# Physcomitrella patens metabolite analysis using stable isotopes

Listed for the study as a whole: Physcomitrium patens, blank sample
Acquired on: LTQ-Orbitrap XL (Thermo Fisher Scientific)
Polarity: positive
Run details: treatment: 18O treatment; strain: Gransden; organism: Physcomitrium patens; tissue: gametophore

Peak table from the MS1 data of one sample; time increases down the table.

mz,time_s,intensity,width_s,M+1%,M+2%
195.088,989,9.7e4,127,8,-
102.091,989,7.3e4,40,5,-
199.029,989,5.5e4,93,-,-
212.141,989,3.2e4,11,-,-
415.117,989,2.6e4,11,-,-
113.133,989,1.9e4,47,-,-
377.641,989,1.4e4,11,-,-
325.149,991,1.1e5,11,12,-
376.124,991,1.1e5,13,19,-
378.128,991,8.0e4,13,13,-
396.177,991,4.8e4,11,17,-
117.091,991,3.7e4,11,-,-
341.087,991,2.3e4,11,-,-
388.117,991,1.9e4,11,-,-
288.192,991,1.8e4,11,-,-
390.121,991,1.5e4,11,-,-
383.095,991,1.5e4,10,-,-
378.139,994,1.3e5,13,16,15
954.367,994,3.5e4,10,42,-
477.687,994,3.4e4,13,32,-
361.113,994,2.5e4,15,-,-
406.171,994,2.0e4,13,-,-
468.171,997,7.8e4,10,17,-
146.118,997,6.5e4,12,-,-
298.097,997,6.1e4,10,9,-
624.213,997,2.4e4,12,23,-
243.686,999,6.3e4,10,22,-
335.127,999,4.4e4,10,-,-
379.123,999,2.3e4,19,-,-
522.182,999,1.8e4,12,-,-
349.113,1002,1.1e5,12,12,-
414.161,1002,4.2e4,19,15,-
197.128,1002,2.7e4,12,-,-
222.652,1002,2.6e4,12,46,-
331.102,1002,2.3e4,10,-,-
627.261,1002,2.2e4,9,-,-
389.105,1002,1.8e4,10,-,-
421.043,1002,1.8e4,12,-,-
412.181,1002,1.7e4,10,-,-
180.646,1004,7.7e4,12,-,-
214.655,1004,7.0e4,7,23,-
111.020,1004,6.1e4,9,-,-
112.018,1004,2.0e4,15,-,-
223.660,1004,1.9e4,11,-,-
420.035,1004,1.9e4,12,-,-
428.302,1006,7.2e4,9,20,-
448.194,1006,3.1e4,9,-,-
445.128,1006,2.5e4,11,-,-
258.668,1009,2.0e4,11,-,-
408.114,1011,1.1e5,10,17,8
391.087,1011,4.1e4,9,18,-
373.077,1011,2.3e4,9,-,-
355.066,1011,1.9e4,7,-,-
223.108,1012,1.7e4,9,-,-
409.170,1012,1.7e4,14,-,-
249.060,1012,1.5e4,23,-,-
247.165,1014,2.5e4,9,-,-
373.235,1014,1.7e4,12,-,-
498.790,1015,6.0e4,9,41,-
739.412,1015,3.8e4,9,-,-
187.644,1015,3.2e4,4,-,-
187.663,1015,3.2e4,11,-,-
374.311,1015,2.3e4,9,-,-
187.449,1015,2.1e4,11,-,-
684.234,1015,1.6e4,9,-,-
382.290,1015,1.4e4,11,-,-
286.228,1017,1.2e5,9,20,-
188.152,1017,7.5e4,9,23,-
120.081,1017,5.5e4,11,-,-
300.207,1017,4.8e4,9,30,-
506.187,1017,4.4e4,11,48,-
370.210,1017,3.0e4,9,-,-
216.149,1017,2.7e4,9,-,-
197.712,1017,2.6e4,11,-,-
188.637,1017,2.5e4,9,-,-
293.191,1017,2.5e4,9,-,-
188.633,1017,2.5e4,9,-,-
188.629,1017,2.4e4,9,-,-
188.622,1017,2.4e4,9,-,-
188.641,1017,2.3e4,9,-,-
209.662,1017,2.2e4,9,-,-
188.625,1017,2.2e4,11,-,-
188.618,1017,2.1e4,11,-,-
188.107,1017,2.0e4,9,-,-
188.612,1017,2.0e4,11,-,-
188.644,1017,2.0e4,12,-,-
315.216,1017,1.8e4,8,-,-
186.855,1017,1.7e4,8,-,-
197.709,1017,1.7e4,23,-,-
188.609,1017,1.6e4,9,-,-
390.139,1017,1.6e4,8,-,-
188.651,1017,1.6e4,26,-,-
374.134,1017,1.6e4,13,-,-
188.648,1017,1.4e4,11,-,-
373.310,1018,1.1e5,8,18,-
681.407,1018,6.3e4,8,28,-
187.138,1018,5.2e4,11,39,-
291.108,1018,4.2e4,6,-,-
231.050,1018,4.1e4,12,-,-
341.207,1018,2.8e4,8,-,-
578.595,1018,1.7e4,8,-,-
373.224,1018,1.6e4,12,-,-
286.215,1018,1.6e4,9,-,-
188.614,1018,1.6e4,14,-,-
317.171,1021,2.5e4,9,-,-
215.657,1021,1.9e4,7,-,-
486.255,1021,1.9e4,10,-,-
308.207,1021,1.5e4,5,-,-
318.155,1023,2.0e4,7,-,-
302.207,1025,4.9e4,7,-,-
111.020,1027,8.4e4,7,-,-
343.102,1027,6.8e4,9,14,-
345.107,1027,4.7e4,9,-,-
333.202,1027,3.7e4,11,-,-
347.111,1027,3.0e4,9,-,-
325.205,1027,2.6e4,7,34,-
181.050,1027,2.5e4,9,-,-
485.198,1027,1.7e4,9,-,-
290.189,1027,1.6e4,12,-,-
490.153,1027,1.5e4,9,-,-
187.649,1029,7.3e4,9,-,-
187.138,1029,7.2e4,10,-,-
187.163,1029,7.1e4,10,-,-
585.196,1029,2.5e4,11,-,-
187.198,1029,2.1e4,9,-,-
187.104,1029,1.6e4,21,-,-
309.181,1029,1.4e4,9,-,-
519.295,1029,1.4e4,12,-,-
286.228,1031,9.2e4,10,-,-
374.307,1031,6.5e4,10,-,-
373.317,1031,6.0e4,16,-,-
174.091,1031,4.3e4,8,-,-
294.101,1031,4.3e4,8,-,-
314.214,1031,3.9e4,12,-,-
376.307,1031,1.6e4,8,-,-
332.687,1031,1.4e4,8,-,-
578.642,1031,1.4e4,25,-,-
187.147,1032,1.4e5,8,-,-
187.166,1032,8.0e4,10,-,-
187.136,1032,4.3e4,10,30,-
187.178,1032,3.5e4,10,20,-
187.179,1032,3.2e4,14,22,-
187.125,1032,3.2e4,9,-,-
373.253,1032,3.0e4,16,-,-
187.169,1032,2.8e4,10,-,-
187.130,1032,2.6e4,10,-,-
209.662,1032,2.2e4,8,-,-
187.118,1032,2.2e4,12,23,-
187.449,1032,2.1e4,8,-,-
374.310,1032,2.0e4,7,-,-
373.248,1032,1.9e4,12,-,-
187.115,1032,1.8e4,10,28,-
373.367,1032,1.7e4,7,-,-
374.286,1032,1.6e4,10,-,-
373.222,1032,1.6e4,10,-,-
382.290,1032,1.6e4,7,-,-
186.855,1032,1.5e4,8,-,-
187.175,1034,3.3e4,12,-,-
411.186,1034,3.3e4,14,-,-
187.662,1034,2.8e4,14,-,-
187.124,1034,2.8e4,10,-,-
188.653,1034,1.5e4,8,-,-
187.112,1034,1.4e4,14,-,-
135.102,1037,5.3e4,5,-,-
321.184,1037,4.5e4,9,-,-
261.139,1037,2.1e4,10,-,-
261.152,1037,1.9e4,5,-,-
205.103,1037,1.9e4,5,-,-
205.093,1037,1.9e4,7,-,-
261.149,1037,1.6e4,12,-,-
199.988,1039,1.1e5,9,-,-
227.983,1039,1.0e5,11,4,-
111.020,1039,8.6e4,9,-,-
163.039,1039,6.8e4,5,14,-
112.018,1039,3.4e4,7,-,-
314.216,1039,2.0e4,22,-,-
209.092,1039,1.9e4,13,-,-
233.980,1039,1.8e4,12,-,-
230.985,1039,1.8e4,11,-,-
184.986,1039,1.7e4,7,-,-
184.961,1039,1.7e4,20,-,-
205.101,1039,1.6e4,11,-,-
201.008,1039,1.6e4,20,-,-
191.953,1039,1.5e4,7,-,-
156.966,1039,1.4e4,20,-,-
152.128,1041,1.2e5,6,-,-
214.655,1041,7.8e4,10,23,-
373.065,1041,3.7e4,10,14,-
368.155,1041,2.6e4,10,12,-
575.151,1041,1.9e4,7,-,-
171.065,1041,1.9e4,12,-,-
404.119,1041,1.7e4,10,-,-
577.155,1041,1.5e4,7,-,-
353.050,1041,1.4e4,11,-,-
283.175,1043,1.4e5,10,12,-
390.092,1043,1.3e5,10,16,-
392.096,1043,1.2e5,10,15,-
165.043,1043,1.0e5,10,8,-
398.291,1043,9.7e4,10,18,-
394.100,1043,7.7e4,9,15,-
328.233,1043,6.5e4,9,13,-
167.047,1043,5.4e4,13,-,-
371.061,1043,5.0e4,10,17,-
396.104,1043,4.6e4,13,14,-
648.272,1043,3.0e4,9,-,-
375.069,1043,3.0e4,10,24,-
215.657,1043,2.8e4,9,-,-
377.074,1043,2.1e4,10,-,-
398.166,1043,1.9e4,9,-,-
381.139,1043,1.7e4,9,-,-
327.107,1043,1.6e4,7,-,-
379.078,1043,1.6e4,9,-,-
762.150,1043,1.6e4,9,-,-
519.230,1045,1.1e5,9,27,-
102.091,1045,6.8e4,18,-,-
135.107,1045,2.2e4,11,-,-
135.105,1045,2.0e4,14,-,-
406.134,1045,1.5e4,9,-,-
117.091,1048,1.0e5,11,-,-
157.084,1048,4.2e4,11,-,-
222.652,1048,3.9e4,14,23,-
536.197,1048,3.8e4,12,23,-
166.144,1048,2.2e4,14,-,-
234.018,1048,1.6e4,11,-,-
422.311,1048,1.5e4,14,-,-
178.134,1050,4.3e4,12,-,-
458.129,1050,1.5e4,29,-,-
158.961,1052,9.0e4,9,-,-
201.147,1052,3.3e4,9,-,-
304.285,1052,2.2e4,19,17,-
565.272,1052,1.9e4,12,-,-
171.149,1054,1.4e5,71,-,-
475.156,1054,2.2e4,27,21,36
396.150,1054,1.8e4,12,-,-
316.212,1057,1.1e5,10,15,-
356.218,1057,3.0e4,13,-,-
548.161,1057,2.8e4,10,-,-
145.068,1059,1.7e4,43,-,-
436.145,1062,8.7e4,13,17,17
648.272,1062,7.3e4,10,25,-
419.119,1062,6.8e4,13,18,16
383.097,1062,1.6e4,10,-,-
459.675,1062,1.5e4,25,52,-
323.197,1065,1.3e5,13,17,-
110.020,1065,6.5e4,71,-,-
371.641,1065,1.8e4,25,-,-
392.218,1065,1.8e4,20,-,-
266.102,1065,1.6e4,10,-,-
386.647,1065,1.5e4,13,36,-
261.181,1067,9.6e4,13,12,-
163.039,1070,1.4e5,13,7,-
165.043,1070,1.3e5,13,7,-
390.140,1070,1.0e5,10,16,20
167.047,1070,7.5e4,13,8,-
305.089,1070,7.1e4,13,-,-
265.112,1070,5.1e4,10,-,-
600.215,1070,4.1e4,10,-,-
250.051,1070,3.4e4,15,-,-
602.219,1070,2.0e4,10,-,-
268.061,1070,1.4e4,15,-,-
294.861,1072,1.8e4,13,57,-
462.161,1075,1.3e5,10,20,36
158.961,1075,1.0e5,50,-,-
147.044,1075,4.8e4,10,-,-
294.101,1075,3.5e4,8,-,-
670.318,1075,3.4e4,15,30,-
466.169,1075,2.9e4,10,-,-
214.655,1075,2.0e4,23,26,-
283.081,1075,1.6e4,10,-,-
149.048,1075,1.5e4,10,-,-
457.112,1077,3.8e4,13,18,-
450.124,1080,8.2e4,10,16,53
433.098,1080,3.5e4,10,-,-
435.102,1080,2.0e4,10,-,-
388.088,1080,1.9e4,13,-,-
392.096,1080,1.4e4,10,-,-
513.124,1082,8.9e4,12,22,56
204.144,1082,3.7e4,10,-,-
407.280,1082,3.0e4,10,-,-
517.132,1082,2.4e4,12,-,-
395.097,1082,1.6e4,12,31,-
552.170,1085,8.1e4,12,23,13
351.071,1085,8.0e4,12,14,24
249.061,1085,6.4e4,15,9,-
231.050,1085,5.7e4,12,-,-
369.082,1085,5.6e4,12,17,25
270.191,1085,4.6e4,12,8,-
384.187,1085,3.7e4,10,-,-
355.169,1085,3.0e4,10,-,-
386.191,1085,2.9e4,10,-,-
398.166,1085,2.6e4,18,14,-
367.160,1085,2.3e4,15,-,-
369.164,1085,2.1e4,12,-,-
482.038,1085,1.8e4,10,-,-
418.134,1085,1.7e4,10,22,-
531.135,1085,1.7e4,15,28,67
349.149,1085,1.6e4,12,-,-
305.089,1087,1.4e5,12,12,-
171.149,1087,1.3e5,33,-,-
427.157,1087,1.2e5,10,15,-
360.129,1087,9.8e4,10,15,-
102.091,1087,7.5e4,96,-,-
356.218,1087,5.2e4,12,-,-
253.165,1087,4.8e4,15,8,-
447.113,1087,3.2e4,10,15,-
318.107,1087,2.8e4,10,-,-
300.199,1087,2.7e4,12,-,-
181.050,1087,2.6e4,12,-,-
618.180,1087,2.4e4,10,-,-
316.103,1087,2.3e4,10,-,-
399.997,1087,2.2e4,12,-,-
397.993,1087,2.2e4,10,-,-
320.111,1087,1.7e4,12,-,-
599.390,1087,1.7e4,12,25,-
371.044,1087,1.6e4,12,-,-
429.103,1087,1.6e4,10,-,-
168.051,1087,1.5e4,12,-,-
283.070,1087,1.5e4,12,-,-
281.066,1087,1.4e4,12,-,-
369.040,1087,1.4e4,12,-,-
402.002,1090,1.7e4,12,-,-
251.096,1090,1.7e4,10,-,-
278.106,1090,1.4e4,12,-,-
452.213,1092,2.9e4,10,17,-
344.228,1095,1.2e5,12,14,-
273.217,1095,7.1e4,10,-,-
327.201,1095,3.8e4,10,-,-
294.861,1097,5.0e4,11,55,-
245.186,1097,2.2e4,11,-,-
738.280,1097,2.1e4,13,-,-
441.788,1097,1.8e4,9,55,-
740.285,1097,1.4e4,15,31,73
319.081,1099,1.3e5,10,13,22
411.186,1099,8.1e4,11,14,30
762.245,1099,6.2e4,10,29,61
467.051,1099,5.0e4,10,-,-
206.652,1099,4.5e4,8,29,-
233.081,1099,4.4e4,10,-,-
206.661,1099,4.4e4,10,-,-
301.071,1099,3.7e4,10,-,-
226.547,1099,3.5e4,8,17,-
468.059,1099,3.4e4,10,-,-
191.070,1099,2.7e4,10,-,-
418.171,1099,2.6e4,10,17,20
215.070,1099,2.6e4,10,-,-
395.095,1099,2.6e4,10,21,-
394.148,1099,2.2e4,8,-,-
234.533,1099,1.8e4,10,-,-
397.071,1099,1.8e4,10,-,-
784.413,1101,1.1e5,8,44,29
208.655,1101,7.3e4,10,18,-
392.710,1101,6.6e4,8,32,-
130.065,1101,3.0e4,10,-,-
283.155,1101,2.5e4,10,-,-
222.652,1101,2.1e4,8,-,-
207.658,1101,1.9e4,8,-,-
224.176,1101,1.7e4,10,-,-
452.176,1101,1.5e4,10,-,-
469.056,1101,1.4e4,10,-,-
416.302,1103,3.2e4,12,22,-
333.097,1103,2.4e4,10,-,-
206.666,1103,2.2e4,10,-,-
353.234,1103,1.9e4,10,-,-
206.639,1103,1.4e4,10,-,-
404.155,1105,1.2e5,10,17,4
387.129,1105,9.1e4,10,18,-
369.118,1105,3.5e4,10,20,-
273.145,1105,2.9e4,11,-,-
197.041,1105,1.4e4,8,-,-
165.055,1109,5.2e4,11,-,-
309.097,1109,2.7e4,11,-,-
327.107,1109,2.2e4,11,-,-
171.149,1112,1.2e5,11,-,-
205.649,1112,2.5e4,9,-,-
534.212,1112,1.5e4,16,20,-
578.227,1114,3.0e4,11,29,-
250.051,1114,2.7e4,11,-,-
130.159,1117,5.8e4,9,-,-
294.101,1117,2.0e4,11,-,-
401.108,1119,1.1e5,11,16,-
492.186,1119,4.3e4,14,43,-
383.097,1119,2.7e4,11,-,-
380.653,1119,1.6e4,9,-,-
300.199,1121,8.7e4,12,32,-
599.390,1121,3.7e4,12,27,-
553.214,1121,3.7e4,11,22,-
310.092,1121,3.4e4,12,-,-
377.641,1121,2.0e4,24,32,-
187.152,1123,1.4e5,12,23,-
424.171,1123,1.2e5,10,18,-
373.296,1123,1.1e5,12,26,-
738.280,1123,4.1e4,12,37,22
259.202,1123,4.1e4,10,-,-
572.255,1123,2.4e4,14,26,-
387.649,1126,5.3e4,12,29,-
508.312,1126,3.5e4,10,26,69
411.150,1128,4.1e4,13,-,-
371.648,1131,1.8e4,13,34,-
274.238,1133,1.1e5,10,12,24
886.465,1133,3.3e4,10,104,-
